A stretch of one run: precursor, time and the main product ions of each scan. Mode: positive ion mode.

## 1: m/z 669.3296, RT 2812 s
TALL, above 20% of base peak: m/z 295.249 339.973 613.452 652.341
MEDIUM, 5-20%: m/z 277.280 557.375 651.697
SHORT, below 5%: m/z 165.196 179.165 181.180 283.315 296.028 311.344 544.591 545.591 650.715

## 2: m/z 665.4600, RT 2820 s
TALL, above 20% of base peak: m/z 608.501 609.418
MEDIUM, 5-20%: m/z 552.403 553.373
SHORT, below 5%: m/z 607.625 610.152

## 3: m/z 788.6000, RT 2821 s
TALL, above 20% of base peak: m/z 184.025 185.009
MEDIUM, 5-20%: m/z 186.038 603.580
SHORT, below 5%: m/z 523.480 647.575 729.537 745.619

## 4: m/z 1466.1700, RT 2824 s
TALL, above 20% of base peak: m/z 718.604 719.647 720.619 746.655 747.647 748.661
MEDIUM, 5-20%: m/z 721.611 722.619 732.618 733.691 734.717 744.706 745.627 760.635 761.723 762.644 903.703 929.753 1407.182
SHORT, below 5%: m/z 706.729 735.614 736.644 758.749 759.750 774.606 805.774 832.845 833.886 901.779 902.767 928.673 930.732 931.728 943.836 944.752

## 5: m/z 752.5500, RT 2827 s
TALL, above 20% of base peak: m/z 364.300 389.334
MEDIUM, 5-20%: m/z 611.618 734.616
SHORT, below 5%: m/z 266.281 365.342 390.299 392.324 512.431

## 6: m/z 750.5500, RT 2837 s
TALL, above 20% of base peak: m/z 184.021 364.252 387.261 390.261 392.283 732.552
MEDIUM, 5-20%: m/z 185.033 186.024 359.230 361.271 365.213 609.593
SHORT, below 5%: m/z 187.035 266.195 292.360 366.322 386.344 391.087 510.397 626.640 663.458 707.566 733.544

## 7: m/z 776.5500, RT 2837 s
TALL, above 20% of base peak: m/z 385.279 392.296
MEDIUM, 5-20%: m/z 184.026 758.574
SHORT, below 5%: m/z 185.020 294.283 387.215 390.281 508.267 591.597 635.587 663.480

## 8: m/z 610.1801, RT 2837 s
TALL, above 20% of base peak: m/z 221.083 285.008 299.060 355.068 497.269
MEDIUM, 5-20%: m/z 149.044 239.094 281.050 344.974 400.982 415.034 418.993 440.205 441.207 496.267 553.332
SHORT, below 5%: m/z 91.057 167.055 225.042 266.996 268.977 339.037 373.078 384.142 385.145 489.052 495.264 498.271 552.332

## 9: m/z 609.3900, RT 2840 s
TALL, above 20% of base peak: m/z 441.207 496.267 497.270
MEDIUM, 5-20%: m/z 440.205 553.332
SHORT, below 5%: m/z 383.142 384.144 385.148 439.204 495.263 552.330 574.905

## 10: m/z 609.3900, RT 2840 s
TALL, above 20% of base peak: m/z 552.386 553.352
MEDIUM, 5-20%: m/z 355.051 497.287
SHORT, below 5%: m/z 496.296 551.522

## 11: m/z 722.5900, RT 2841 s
TALL, above 20% of base peak: m/z 184.072 185.076
MEDIUM, 5-20%: m/z 186.077
SHORT, below 5%: m/z 104.106 124.999 495.252

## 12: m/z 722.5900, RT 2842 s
TALL, above 20% of base peak: m/z 184.011 184.991 663.468
MEDIUM, 5-20%: m/z 186.009 364.244
SHORT, below 5%: m/z 359.225 607.424 679.544 704.537 705.541

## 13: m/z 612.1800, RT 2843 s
TALL, above 20% of base peak: m/z 221.083 285.008 287.005 355.068 356.069 357.066
MEDIUM, 5-20%: m/z 91.057 149.044 167.055 222.084 223.080 239.093 240.095 241.090 281.050 282.051 283.047 286.009 299.061 300.060 301.057 327.068 346.972 402.980 417.033 420.990
SHORT, below 5%: m/z 151.041 225.041 344.976 400.983 401.982 415.034 416.033 418.995 419.995 499.272

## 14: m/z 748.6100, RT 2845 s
TALL, above 20% of base peak: m/z 184.027 185.014
MEDIUM, 5-20%: m/z 186.018 364.244
SHORT, below 5%: m/z 385.276 705.527

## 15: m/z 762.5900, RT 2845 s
TALL, above 20% of base peak: m/z 184.017 185.000
MEDIUM, 5-20%: m/z 186.010
SHORT, below 5%: m/z 378.357 497.423 577.577

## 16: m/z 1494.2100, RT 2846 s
TALL, above 20% of base peak: m/z 746.665 747.663 748.659
MEDIUM, 5-20%: m/z 720.652 721.633 734.619 760.635 761.669 762.646 773.687 774.645 930.724 931.785 1435.118
SHORT, below 5%: m/z 719.805 722.678 733.662 735.687 745.682 749.722 772.684 775.624 776.739 788.741 832.782 833.927 929.713 957.770

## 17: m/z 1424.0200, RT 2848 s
TALL, above 20% of base peak: m/z 704.603 706.583 718.717 720.700 721.662
MEDIUM, 5-20%: m/z 678.452 692.594 717.522 719.720 734.695 746.657 901.753 902.703 903.750
SHORT, below 5%: m/z 577.915 691.684 693.558 703.717 705.329 732.643 747.688 789.706 842.510 861.608 870.583 887.766 904.979 930.837 1365.332

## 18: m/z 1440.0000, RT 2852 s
TALL, above 20% of base peak: m/z 720.641
MEDIUM, 5-20%: m/z 719.666 721.549 722.620 734.661 903.779
SHORT, below 5%: m/z 718.653 735.769 736.743 805.831 1381.223

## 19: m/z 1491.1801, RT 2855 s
TALL, above 20% of base peak: m/z 744.643 745.647 746.682 747.645
MEDIUM, 5-20%: m/z 718.629 719.713 720.670 721.638 758.740 759.746 760.680 761.733 770.596 771.746 772.757 773.769 928.739 930.703 1432.160
SHORT, below 5%: m/z 732.731 733.586 735.766 748.525 784.783 785.790 786.749 787.771 831.841 927.902 929.731

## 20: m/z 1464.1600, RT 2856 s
TALL, above 20% of base peak: m/z 718.612 720.627 744.632 746.673
MEDIUM, 5-20%: m/z 732.639 734.653 745.837 758.698 760.664 901.724 929.774 1405.143
SHORT, below 5%: m/z 719.651 748.002 759.750 842.672 903.807 927.737

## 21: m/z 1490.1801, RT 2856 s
TALL, above 20% of base peak: m/z 744.656 746.666
MEDIUM, 5-20%: m/z 718.701 720.635 745.695 758.674 760.685 770.666 772.693 927.748 1431.292
SHORT, below 5%: m/z 732.673 734.788 747.348 771.844 784.775 786.770 870.792 929.805

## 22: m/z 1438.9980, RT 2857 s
TALL, above 20% of base peak: m/z 718.698 719.689 720.649 721.634
MEDIUM, 5-20%: m/z 692.663 693.685 732.624 733.709 734.700 735.756 746.712 747.809 902.792 904.735 1380.226
SHORT, below 5%: m/z 704.832 705.580 706.535 707.595 722.609 748.885 749.581 761.763 762.637 843.621 901.686 903.867 917.651 929.822 1379.211

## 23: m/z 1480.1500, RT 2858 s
TALL, above 20% of base peak: m/z 720.621 734.635 746.640 760.579
MEDIUM, 5-20%: m/z 747.685 748.628 761.556 762.639 774.638 943.677 1421.253
SHORT, below 5%: m/z 718.701 719.686 721.723 732.803 733.622 735.657 745.759 773.952 775.819 903.762 917.584 944.744

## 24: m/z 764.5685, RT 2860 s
TALL, above 20% of base peak: m/z 378.256 387.307 623.579 746.609
MEDIUM, 5-20%: m/z 184.108 185.069 186.047 379.245 392.329 404.316 406.335 579.575 663.546
SHORT, below 5%: m/z 187.000 255.157 280.335 305.863 361.408 373.337 496.299 510.342 578.758 605.806 664.457 747.710

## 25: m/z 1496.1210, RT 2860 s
TALL, above 20% of base peak: m/z 721.704 735.773 746.659 747.673 748.680 749.667 750.734 761.650 762.724 775.734 1437.225
MEDIUM, 5-20%: m/z 720.684 722.668 734.721 736.769 760.700 763.775 773.778 774.713 776.594 789.737 930.704 931.877
SHORT, below 5%: m/z 723.895 724.697 764.820 788.726 793.528 831.973 860.837 903.818 932.794 940.834 944.752 958.913 959.809

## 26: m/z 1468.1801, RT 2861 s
TALL, above 20% of base peak: m/z 720.634 721.630 722.642 746.622 747.657 748.620
MEDIUM, 5-20%: m/z 734.624 735.654 736.631 760.715 761.685 762.725 905.793 930.846 931.811 1409.190
SHORT, below 5%: m/z 719.756 723.621 749.658 832.817 845.714 846.744 872.749 903.768 904.701 929.780 1408.099

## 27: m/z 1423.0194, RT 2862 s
TALL, above 20% of base peak: m/z 703.636 705.689 718.682 720.676 903.800
MEDIUM, 5-20%: m/z 677.601 901.762 902.612 930.824
SHORT, below 5%: m/z 675.754 676.459 691.802 704.542 733.743

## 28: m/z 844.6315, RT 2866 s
TALL, above 20% of base peak: m/z 182.117 659.630 785.564
MEDIUM, 5-20%: m/z 184.060 506.374 784.583 786.600 826.643
SHORT, below 5%: m/z 182.955 235.933 306.015 308.076 459.284 460.287 505.310 507.328 550.402 660.663 661.570 690.702 703.695 729.682 783.728 788.523 801.019 809.660 827.507 844.642

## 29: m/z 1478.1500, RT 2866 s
TALL, above 20% of base peak: m/z 718.608 720.625 732.595 746.629 758.630 760.585
MEDIUM, 5-20%: m/z 734.666 744.605 747.656 772.738 774.696 915.723 1419.130
SHORT, below 5%: m/z 478.425 705.876 706.651 717.916 719.681 731.620 733.858 745.741 748.598 761.357 773.651 786.721 831.862 884.604 901.752 903.772 927.773 929.752 941.848 943.022 943.800 956.671

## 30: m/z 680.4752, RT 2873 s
TALL, above 20% of base peak: m/z 624.507 662.481 663.583
MEDIUM, 5-20%: m/z 185.100 331.278 515.522 535.630 568.465 606.329 623.297
SHORT, below 5%: m/z 184.028 268.139 410.427 424.158 620.476

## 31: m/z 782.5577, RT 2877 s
TALL, above 20% of base peak: m/z 184.055 627.591 641.623 723.544
MEDIUM, 5-20%: m/z 599.547
SHORT, below 5%: m/z 341.353 422.313 496.379 526.367 577.556 613.635 628.519 640.628 722.641 724.187

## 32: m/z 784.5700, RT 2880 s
TALL, above 20% of base peak: m/z 184.037
MEDIUM, 5-20%: m/z 629.604 724.563 725.564
SHORT, below 5%: m/z 185.001 496.336 599.562 600.553 601.546 643.608 659.628 723.560

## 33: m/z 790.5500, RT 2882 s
TALL, above 20% of base peak: m/z 605.579
MEDIUM, 5-20%: m/z 184.014 635.580 649.553
SHORT, below 5%: m/z 185.022 404.288 406.315 432.339 606.238 731.626 747.525 772.585

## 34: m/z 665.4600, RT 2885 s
TALL, above 20% of base peak: m/z 608.480 609.411
MEDIUM, 5-20%: m/z 552.381 553.370
SHORT, below 5%: m/z 610.157

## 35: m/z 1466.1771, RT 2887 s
TALL, above 20% of base peak: m/z 720.628 746.651
MEDIUM, 5-20%: m/z 734.645 747.663 760.703 903.671 929.703 1407.243
SHORT, below 5%: m/z 706.648 718.595 719.850 721.609 722.574 732.670 745.673 748.655 759.830 805.818 831.810 844.626 870.682

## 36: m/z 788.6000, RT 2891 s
TALL, above 20% of base peak: m/z 184.023 603.555
MEDIUM, 5-20%: m/z 184.983
SHORT, below 5%: m/z 186.017 604.222 647.586 729.561

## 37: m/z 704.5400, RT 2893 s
TALL, above 20% of base peak: m/z 184.072 339.288 340.291 341.294
MEDIUM, 5-20%: m/z 185.076 267.287 364.259 365.263 366.265
SHORT, below 5%: m/z 95.085 97.101 109.101 111.117 121.101 122.104 135.116 149.132 266.283 268.290

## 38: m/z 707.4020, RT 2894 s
TALL, above 20% of base peak: m/z 184.041 351.348 690.320
MEDIUM, 5-20%: m/z 185.018 321.997 333.331
SHORT, below 5%: m/z 185.994 266.240 368.327 566.555 583.617 587.594 609.659 688.616

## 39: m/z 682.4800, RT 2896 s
TALL, above 20% of base peak: m/z 264.252 442.323 502.533 520.531 562.607 584.530 664.621 665.647
MEDIUM, 5-20%: m/z 279.336 441.276 547.738 558.549 626.511
SHORT, below 5%: m/z 256.236 266.271 280.279 283.294 297.369 311.272 325.397 397.404 400.283 422.989 425.217 444.412 461.190 536.551 577.625 579.639 595.076 620.789 625.380 638.550 640.563 646.782 673.864

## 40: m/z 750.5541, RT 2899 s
TALL, above 20% of base peak: m/z 364.245 387.257 390.276 392.295 707.552 732.567
MEDIUM, 5-20%: m/z 184.024 185.007 186.097 359.234 361.243 365.276 609.540
SHORT, below 5%: m/z 187.188 266.240 292.337 294.322 366.295 412.370 484.360 510.434 663.457

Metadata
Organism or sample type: Homo sapiens
Acquired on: LTQ Orbitrap Velos
Preparation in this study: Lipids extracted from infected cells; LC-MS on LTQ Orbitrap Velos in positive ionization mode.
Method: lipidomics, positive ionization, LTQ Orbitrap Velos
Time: 36 h post-infection
Treatment: icSARS-CoV infection
Material: cells
Strain: 2B4
Dose: MOI 5
Data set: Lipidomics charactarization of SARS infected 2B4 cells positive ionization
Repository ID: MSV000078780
